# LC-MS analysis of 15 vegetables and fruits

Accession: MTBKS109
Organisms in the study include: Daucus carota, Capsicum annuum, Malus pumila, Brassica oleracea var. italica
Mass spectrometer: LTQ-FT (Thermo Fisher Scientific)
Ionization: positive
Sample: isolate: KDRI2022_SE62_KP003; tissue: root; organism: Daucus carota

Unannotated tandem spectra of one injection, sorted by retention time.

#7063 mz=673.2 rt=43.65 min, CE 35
655.0 100
657.5 94
493.2 57
640.4 52
487.5 49
651.6 39
544.2 29
635.4 27
623.5 24
507.8 24

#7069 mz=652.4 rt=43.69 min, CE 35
635.1 100
591.2 3
441.0 3
221.2 2
264.7 2

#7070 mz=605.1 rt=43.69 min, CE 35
561.1 100
587.2 13
585.8 5
586.5 4
519.1 4
426.2 4
457.2 2
549.7 2
541.4 2
329.9 2

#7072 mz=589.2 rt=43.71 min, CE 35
545.2 100
571.2 17
341.1 17
503.3 8
542.4 4
546.0 3
570.6 2

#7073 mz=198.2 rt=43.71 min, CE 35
82.8 100
96.9 92
106.9 86
68.9 63
94.9 56
92.9 54
180.0 52
80.9 50
120.9 47
111.0 45

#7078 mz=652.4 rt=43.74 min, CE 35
635.3 100
634.6 8
353.1 4
547.3 3
562.1 3
485.2 2

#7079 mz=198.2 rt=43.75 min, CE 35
82.8 100
96.8 98
68.9 58
106.9 56
94.9 55
80.9 51
120.9 48
111.0 38
92.9 37
180.0 34

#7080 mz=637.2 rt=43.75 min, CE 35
618.8 100
315.3 48
610.2 47
619.6 41
561.9 28
601.0 21
354.2 16
490.2 15
608.9 14
243.1 12

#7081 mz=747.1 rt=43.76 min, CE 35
731.1 100
486.1 57
703.3 53
610.5 52
731.8 46
692.2 42
728.2 40
622.2 38
683.4 32
534.1 32

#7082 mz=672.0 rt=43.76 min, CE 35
654.3 100
640.4 34
626.7 30
647.8 28
642.5 25
615.3 20
653.3 18
590.3 18
486.5 18
518.2 15

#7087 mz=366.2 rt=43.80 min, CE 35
348.7 100
248.9 80
231.0 3
204.1 3
303.2 3

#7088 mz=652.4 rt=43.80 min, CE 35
635.3 100
528.9 3
485.2 2
309.2 2
396.8 2
265.0 2
441.0 2
591.4 2
603.2 2

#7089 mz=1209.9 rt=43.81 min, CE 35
1096.1 100
1003.2 91
827.5 45
1210.2 24

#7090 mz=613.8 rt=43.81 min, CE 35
595.0 100
600.4 64
498.2 62
596.4 61
488.1 60
570.3 54
603.9 47
485.2 45
569.3 45
523.1 42

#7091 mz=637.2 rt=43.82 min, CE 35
619.1 100
591.4 32
599.2 29
495.3 28
570.9 26
475.2 22
575.0 21
608.8 19
457.4 16
399.0 15

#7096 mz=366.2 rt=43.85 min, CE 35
348.9 100
248.9 93
348.2 17
231.0 4
144.9 2

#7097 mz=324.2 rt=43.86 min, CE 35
268.1 100
212.0 3

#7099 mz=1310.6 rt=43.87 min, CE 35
919.3 100
1037.2 79
1209.6 76
1270.6 71
1265.7 67
880.6 63
839.3 57
1291.6 54
1011.1 49
852.4 35

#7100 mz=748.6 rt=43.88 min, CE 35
730.3 100
718.8 38
703.2 35
716.2 30
568.1 28
550.3 25
563.0 24
697.3 22
425.5 21
619.3 20

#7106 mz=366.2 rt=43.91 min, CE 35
348.8 100
248.9 96
348.2 18
230.9 6
145.0 2
265.9 2

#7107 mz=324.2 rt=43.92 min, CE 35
268.1 100
212.0 4

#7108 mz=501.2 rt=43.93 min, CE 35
483.3 100
441.2 73
484.1 72
492.1 58
457.4 31
380.7 30
347.4 29
402.3 28
367.1 28
428.2 28

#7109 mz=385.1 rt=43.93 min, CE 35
223.0 100
325.1 32
295.1 14
367.1 14
265.2 4
349.2 2
184.9 2

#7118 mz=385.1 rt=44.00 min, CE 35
223.1 100
325.1 18
295.2 10
367.1 6
265.1 2

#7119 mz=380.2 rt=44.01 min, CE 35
200.8 100
182.9 49
345.1 43
362.2 23
363.1 16
336.2 14
309.1 14
344.4 6
317.1 5
155.0 5

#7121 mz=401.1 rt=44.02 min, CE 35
239.1 100
383.4 36
382.3 23
365.3 9
392.5 8
357.4 7
379.1 7
355.2 6
327.1 5
364.2 5

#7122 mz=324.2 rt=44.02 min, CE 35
268.1 100
212.1 3

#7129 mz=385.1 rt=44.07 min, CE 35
223.0 100
325.2 14
295.1 7
367.3 6

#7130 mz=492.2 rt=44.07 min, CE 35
474.4 100
209.2 88
456.9 56
361.3 51
439.2 47
475.2 46
449.1 44
363.1 32
411.3 32
199.2 29

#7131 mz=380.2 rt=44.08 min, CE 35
200.7 100
183.0 60
345.0 31
362.3 15
336.2 14
363.0 12
165.0 6
317.1 5
154.9 5
334.2 5

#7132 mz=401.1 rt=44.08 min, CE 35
239.0 100
383.3 67
274.9 11
355.2 10
312.2 10
382.3 9
325.4 9
341.2 7
320.2 7
326.9 6

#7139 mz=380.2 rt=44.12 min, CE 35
200.8 100
182.9 40
345.1 22
362.3 14
308.9 10
336.1 8
363.2 8
334.2 5
344.4 5
335.2 4

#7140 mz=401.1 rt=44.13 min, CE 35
239.1 100
383.4 39
382.5 30
355.2 15
357.1 11
337.1 10
364.4 6
356.2 6
385.5 6
341.6 6

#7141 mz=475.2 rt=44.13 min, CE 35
459.3 100
458.2 64
440.2 45
445.5 27
423.1 21
311.1 20
214.2 19
359.2 19
384.2 18
209.1 17

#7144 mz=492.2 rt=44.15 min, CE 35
457.1 100
475.0 88
209.2 87
199.0 42
474.1 41
377.2 36
392.0 28
464.5 28
456.1 27
284.7 23

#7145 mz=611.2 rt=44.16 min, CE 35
592.8 100
575.0 84
539.0 47
453.2 32
411.3 30
416.7 28
492.9 27
342.2 24
344.9 23
567.2 22

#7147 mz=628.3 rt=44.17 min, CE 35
610.9 100
610.1 21
608.9 20
327.1 15
344.8 14
566.4 14
591.9 9
539.1 9
411.2 8
342.1 8

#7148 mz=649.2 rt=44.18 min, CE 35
605.2 100
563.2 9
631.0 6
401.1 4

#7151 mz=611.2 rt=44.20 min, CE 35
574.9 100
593.0 90
592.4 71
557.0 46
435.2 44
411.1 37
327.2 36
345.0 34
453.1 29
567.5 25

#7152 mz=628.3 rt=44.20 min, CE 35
611.0 100
345.0 21
610.3 13
592.3 9
327.3 9
574.9 9
557.1 7
453.3 6
539.1 5
541.9 5

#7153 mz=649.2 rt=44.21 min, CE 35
605.3 100
563.4 5

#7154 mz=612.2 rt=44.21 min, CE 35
594.1 100
557.9 42
412.1 38
345.7 35
454.1 34
576.0 33
603.3 32
593.3 32
328.4 30
437.1 30

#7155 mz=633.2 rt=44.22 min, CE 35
589.2 100
385.3 10
547.3 6
571.3 4

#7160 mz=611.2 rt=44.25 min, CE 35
592.7 100
575.0 61
557.0 34
435.2 33
345.0 30
539.3 24
369.1 19
411.2 18
453.1 18
327.2 16

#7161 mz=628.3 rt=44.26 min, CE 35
611.0 100
610.3 40
344.9 17
327.1 13
592.3 11
556.8 9
593.2 8
575.0 7
435.3 6
539.0 5

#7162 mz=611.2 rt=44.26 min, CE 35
593.6 100
353.3 35
595.4 35
576.0 34
523.3 26
540.0 24
454.3 23
329.1 21
594.6 21
411.9 20

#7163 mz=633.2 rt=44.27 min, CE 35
589.3 100
385.2 10
547.3 5
571.3 4

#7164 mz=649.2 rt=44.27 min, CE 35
605.3 100
563.3 3

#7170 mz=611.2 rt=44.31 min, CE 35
594.2 100
329.1 88
455.2 72
353.2 54
233.0 38
321.2 37
567.4 35
542.5 33
448.1 30
590.2 30

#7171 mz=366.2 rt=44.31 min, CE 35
330.8 100
249.0 26
230.9 25
312.9 22
248.3 5
126.9 4

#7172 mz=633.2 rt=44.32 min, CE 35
589.3 100
385.2 11
547.4 5
571.3 4

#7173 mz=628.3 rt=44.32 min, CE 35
612.0 100
611.2 58
588.6 52
549.9 24
498.4 23
507.3 20
362.8 17
411.4 16
567.2 16
620.2 16

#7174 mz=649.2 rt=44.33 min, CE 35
606.2 100
605.2 75
631.5 5
564.2 2

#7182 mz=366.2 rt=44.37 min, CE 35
330.8 100
248.8 29
230.9 26
312.9 20
126.9 4
348.4 2

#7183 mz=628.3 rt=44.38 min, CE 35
612.0 100
611.1 47
583.1 24
543.2 16
584.5 14
480.0 14
525.0 10
576.0 10
513.6 9
459.0 8

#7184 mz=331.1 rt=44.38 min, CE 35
231.0 100
313.0 66
126.9 39
249.0 17
253.0 14
295.2 8
255.0 7
289.0 5
108.8 5
303.2 4

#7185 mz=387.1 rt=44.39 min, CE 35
343.2 100
369.2 41
368.4 35
327.1 11
225.0 11
351.0 9
312.8 9
349.9 8
323.3 7
267.1 7

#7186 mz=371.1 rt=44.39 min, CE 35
327.1 100
203.0 8
285.2 4
271.1 3
191.0 3
309.1 2

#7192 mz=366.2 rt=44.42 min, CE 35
330.8 100
230.9 29
248.8 28
313.0 20
126.9 4
348.8 3
312.3 2
104.8 2

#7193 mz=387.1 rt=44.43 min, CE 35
343.2 100
369.2 55
368.2 36
360.7 10
207.1 7
351.2 7
328.1 7
297.0 6
296.2 6
357.2 5

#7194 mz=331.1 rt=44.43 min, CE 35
230.8 100
313.1 93
126.9 47
248.8 23
295.1 13
285.1 10
255.0 9
252.8 9
271.1 5
213.0 4

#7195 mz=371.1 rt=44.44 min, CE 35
327.2 100
203.0 6
285.2 6
271.1 4
190.9 2

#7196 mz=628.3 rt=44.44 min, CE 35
611.7 100
512.3 16
585.5 13
593.8 13
607.1 10
283.4 8
619.0 8
485.4 8
384.5 8
568.5 8

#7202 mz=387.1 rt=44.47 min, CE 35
343.1 100
369.2 43
368.4 36
326.3 12
350.2 9
351.2 6
322.9 6
224.0 6
267.6 6
207.0 6

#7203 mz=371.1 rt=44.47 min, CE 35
327.1 100
285.2 5
203.0 5
271.1 3
309.1 2

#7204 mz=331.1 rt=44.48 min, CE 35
313.2 100
231.0 94
126.9 56
312.5 30
248.9 29
230.4 17
255.0 16
252.8 7
295.0 6
241.2 4

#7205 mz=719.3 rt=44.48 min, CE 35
700.0 100
371.3 72
675.6 55
589.2 38
544.5 36
631.1 34
642.4 34
471.4 32
701.3 29
431.4 24

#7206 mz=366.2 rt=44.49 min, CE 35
331.8 100
313.9 22
249.9 15
232.0 13
230.9 9
248.9 8
127.0 3
349.1 3

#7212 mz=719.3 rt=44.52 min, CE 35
371.2 100
700.3 82
544.6 72
472.2 52
658.0 48
701.3 47
613.6 31
569.2 29
689.6 28
658.7 27

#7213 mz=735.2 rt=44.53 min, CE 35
647.2 100
605.2 19
387.2 13
691.1 9
403.1 8
587.2 6
671.9 5
577.5 5
715.6 4
700.2 4

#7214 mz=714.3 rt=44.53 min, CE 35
657.0 100
705.0 62
665.4 48
532.4 39
670.4 36
678.6 36
696.1 32
664.4 25
550.2 20
677.2 18

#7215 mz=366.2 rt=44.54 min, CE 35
332.1 100
331.4 35
314.0 23
232.0 19
249.9 18
230.9 17
248.7 16
349.1 5
313.3 5
126.9 2

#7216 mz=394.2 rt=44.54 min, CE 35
375.8 100
155.0 98
376.8 81
263.0 56
353.2 56
309.5 52
348.2 49
384.8 48
385.6 42
349.3 39

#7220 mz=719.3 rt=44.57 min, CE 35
701.2 100
371.2 92
630.9 57
652.8 47
668.1 41
694.5 39
675.3 39
633.4 37
628.3 26
645.5 25

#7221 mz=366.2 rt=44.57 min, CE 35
332.1 100
331.4 35
313.9 31
249.8 20
231.9 19
248.8 19
230.9 13
349.1 9
104.9 2

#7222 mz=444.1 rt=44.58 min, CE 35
409.1 100
391.1 56
203.0 44
160.9 27
408.5 23
426.5 21
373.1 21
355.1 12
157.0 9
269.2 9

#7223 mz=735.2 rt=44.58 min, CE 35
647.3 100
386.9 16
403.3 15
605.3 15
716.0 13
590.7 9
687.1 9
691.1 9
573.5 7
704.4 7

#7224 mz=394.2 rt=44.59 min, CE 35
376.2 100
385.3 49
384.7 28
377.3 25
273.2 21
263.1 16
154.9 15
350.4 13
373.6 13
157.8 12

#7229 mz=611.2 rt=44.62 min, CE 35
592.9 100
574.9 62
538.8 36
435.2 33
556.7 33
453.3 31
567.0 27
345.1 20
369.1 20
521.6 20

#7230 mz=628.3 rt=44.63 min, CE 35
610.8 100
610.0 26
345.0 14
611.5 14
583.5 8
592.7 8
584.3 6
466.4 6
566.4 5
220.3 5

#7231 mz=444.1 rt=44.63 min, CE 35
408.8 100
391.1 47
203.0 26
160.8 24
355.1 13
373.1 12
426.9 10
426.2 6
269.1 6
287.1 6

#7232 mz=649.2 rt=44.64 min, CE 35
605.3 100
630.3 5
563.3 3
631.3 2

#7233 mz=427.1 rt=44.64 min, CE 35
409.4 100
408.7 83
391.2 20
418.0 10
269.0 9
367.4 9
233.1 9
373.1 7
247.0 7
321.0 6

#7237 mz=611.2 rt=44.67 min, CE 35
574.9 100
592.7 93
593.4 54
557.0 44
484.2 26
539.0 25
435.4 23
344.9 22
411.0 19
453.3 16

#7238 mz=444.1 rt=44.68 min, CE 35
409.1 100
391.1 43
160.9 38
408.4 30
426.5 30
202.9 29
373.0 22
355.2 15
269.1 9
157.0 9

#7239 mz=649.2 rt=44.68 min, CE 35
605.2 100
631.2 8
630.5 4
563.2 3

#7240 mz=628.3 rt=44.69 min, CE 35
611.0 100
610.3 61
592.5 19
436.7 14
327.3 12
584.1 11
556.7 10
511.6 10
595.5 9
542.1 8

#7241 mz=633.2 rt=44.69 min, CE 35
589.3 100
385.2 9
547.3 5
590.3 3
571.4 3

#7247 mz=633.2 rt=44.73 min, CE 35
589.2 100
385.2 9
547.3 5
590.3 4
571.4 3
615.1 2

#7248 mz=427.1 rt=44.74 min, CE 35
409.2 100
408.2 18
373.1 11
381.1 11
161.0 10
390.9 10
382.9 8
265.0 8
411.4 7
225.1 7

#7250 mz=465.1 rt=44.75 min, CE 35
421.1 100
447.2 22
379.2 17
365.3 10
446.3 8
315.3 6
253.2 6
418.7 6
286.2 5
407.6 5

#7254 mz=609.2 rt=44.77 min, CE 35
590.3 100
565.7 77
591.2 57
573.4 41
219.4 30
359.7 26
377.5 22
338.2 21
467.0 20
360.7 19

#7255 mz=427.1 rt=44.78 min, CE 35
409.3 100
408.7 62
383.2 30
391.1 30
287.0 11
303.0 11
269.0 11
373.2 10
418.2 9
243.2 8

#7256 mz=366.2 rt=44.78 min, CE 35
330.9 100
312.9 23
230.9 21
249.0 20
248.4 5
347.9 5
348.9 5
168.7 3
126.9 3
303.1 2

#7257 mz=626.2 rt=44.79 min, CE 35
219.1 100
609.0 63
467.0 38
612.4 34
608.1 34
572.4 30
547.8 25
189.1 24
202.9 17
538.4 15

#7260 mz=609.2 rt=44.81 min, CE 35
591.0 100
576.0 34
265.0 30
425.0 28
547.1 24
219.1 23
573.3 21
360.5 19
433.0 17
467.0 16

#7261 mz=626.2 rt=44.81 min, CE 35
219.1 100
608.6 80
467.0 45
591.1 38
585.3 38
590.4 35
264.4 17
582.0 15
265.2 13
607.3 11

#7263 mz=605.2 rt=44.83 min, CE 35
357.1 100
587.2 4
374.9 3
339.2 3
307.0 3
586.3 3
557.2 2
561.3 2
321.1 2

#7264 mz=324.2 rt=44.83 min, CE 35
268.1 100
212.1 3

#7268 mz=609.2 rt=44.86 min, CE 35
591.0 100
219.2 22
572.9 18
477.5 18
565.9 16
523.0 15
355.3 13
467.3 13
203.0 13
455.2 11

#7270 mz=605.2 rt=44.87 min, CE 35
357.2 100
339.2 5
561.4 3
587.2 3
327.2 3
543.1 2

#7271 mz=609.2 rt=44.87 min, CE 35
593.2 100
592.2 80
566.5 79
574.3 69
220.3 63
355.1 53
563.3 45
376.0 45
477.4 43
576.2 41

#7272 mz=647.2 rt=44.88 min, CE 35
603.3 100
602.4 35
617.3 11
629.4 11
628.2 10
569.3 7
601.1 6
398.2 5
611.9 5
598.3 5

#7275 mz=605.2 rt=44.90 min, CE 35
357.1 100
339.2 8
587.2 5
327.3 2

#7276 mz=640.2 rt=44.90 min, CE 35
604.8 100
357.1 25
623.1 14
219.0 10
494.0 10
295.1 8
622.1 7
627.7 6
306.9 5
251.2 5

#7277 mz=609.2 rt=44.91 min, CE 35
592.1 100
599.0 66
497.4 59
531.3 53
512.9 50
362.2 44
525.2 43
564.2 39
509.3 39
355.1 38

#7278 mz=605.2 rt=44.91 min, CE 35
358.2 100
357.1 66
588.1 17
340.3 12
415.8 10
339.2 8
557.6 6
308.4 4
544.3 4
583.0 4

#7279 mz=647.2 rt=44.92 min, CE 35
603.3 100
602.4 50
629.2 31
628.1 9
585.2 6
598.2 6
599.1 6
617.2 5
601.1 5
398.2 3

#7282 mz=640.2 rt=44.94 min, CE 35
605.1 100
357.1 39
604.4 31
622.0 20
578.5 11
566.9 10
574.8 9
569.3 8
546.1 7
628.2 7

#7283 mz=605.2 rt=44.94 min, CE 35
358.1 100
357.1 40
588.3 12
340.2 9
339.2 6
246.2 3
328.0 3
587.5 3
575.8 3
570.2 2

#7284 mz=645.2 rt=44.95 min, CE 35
601.2 100
627.1 44
583.3 12
397.2 12
571.2 10
597.3 10
615.3 9
609.3 6
559.2 5
553.3 3

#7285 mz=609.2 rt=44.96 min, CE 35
592.2 100
593.5 100
577.4 74
600.9 64
586.2 63
508.8 42
574.2 42
477.2 38
574.9 31
588.3 29

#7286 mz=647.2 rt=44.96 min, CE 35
603.4 100
629.2 61
602.6 60
628.1 21
585.0 11
601.4 10
611.2 10
598.9 9
561.4 8
617.3 5

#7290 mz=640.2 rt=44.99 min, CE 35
604.8 100
357.0 40
219.2 14
339.3 9
543.2 9
556.9 9
623.3 7
622.2 6
521.4 5
466.8 5

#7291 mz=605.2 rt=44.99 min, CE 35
358.2 100
357.2 60
588.2 9
340.2 7
339.4 4
245.8 3
544.5 3
322.4 3
327.2 3
360.6 3

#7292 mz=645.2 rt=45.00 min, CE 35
601.2 100
627.2 39
397.1 16
583.3 12
615.2 7
571.2 7
597.2 7
559.1 5
609.2 4
565.2 4

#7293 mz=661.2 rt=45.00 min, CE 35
617.2 100
643.2 14
631.2 12
587.0 5
575.4 5
413.2 4
630.4 3
642.3 2
570.9 2

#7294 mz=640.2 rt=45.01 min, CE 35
605.8 100
623.3 62
357.1 33
597.3 32
494.5 29
332.2 25
338.9 23
606.5 18
545.8 16
413.4 16
